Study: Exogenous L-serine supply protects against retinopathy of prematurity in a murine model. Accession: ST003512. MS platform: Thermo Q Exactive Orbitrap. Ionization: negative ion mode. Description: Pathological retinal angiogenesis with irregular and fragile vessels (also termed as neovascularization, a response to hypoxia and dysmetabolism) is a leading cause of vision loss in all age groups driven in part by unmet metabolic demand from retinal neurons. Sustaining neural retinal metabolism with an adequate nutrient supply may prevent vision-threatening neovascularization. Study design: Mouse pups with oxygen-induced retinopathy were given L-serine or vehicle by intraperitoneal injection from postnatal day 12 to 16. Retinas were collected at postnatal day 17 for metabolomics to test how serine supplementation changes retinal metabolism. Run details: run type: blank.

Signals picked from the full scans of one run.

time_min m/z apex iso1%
12.36 230.9031 7.8e3 -
12.36 183.0100 7.5e3 -
12.36 260.8912 7.4e3 -
12.36 337.1831 7.2e3 -
12.36 270.9337 7.1e3 -
12.36 213.0107 5.5e3 -
12.36 310.8696 5.3e3 -
12.36 178.9168 5.3e3 -
12.38 139.0056 2.5e4 -
12.38 402.9936 1.0e4 -
12.38 298.8760 9.5e3 -
12.38 293.1782 8.6e3 -
12.41 168.9892 2.5e4 -
12.41 336.8861 2.2e4 -
12.41 254.9196 2.0e4 -
12.41 265.1467 1.7e4 -
12.41 246.9668 1.2e4 -
12.41 176.9496 1.1e4 -
12.41 238.9091 1.0e4 -
12.41 323.1674 8.2e3 -
12.41 345.1292 7.4e3 -
12.41 224.8764 7.4e3 -
12.43 176.9422 2.3e4 -
12.43 314.8868 1.1e4 -
12.43 137.9391 1.0e4 -
12.43 214.8815 6.9e3 -
12.45 78.9449 1.2e4 -
12.45 256.9163 8.6e3 -
12.45 78.3834 7.3e3 -
12.45 88.4884 5.8e3 -
12.45 297.8678 5.2e3 -
12.48 232.9011 1.2e4 -
12.48 487.1209 1.1e4 -
12.48 496.7933 7.6e3 -
12.50 198.9164 3.1e4 -
12.50 315.8782 2.0e4 -
12.50 255.9116 1.9e4 -
12.50 258.9488 1.8e4 -
12.50 454.8371 1.6e4 -
12.50 136.9607 1.3e4 -
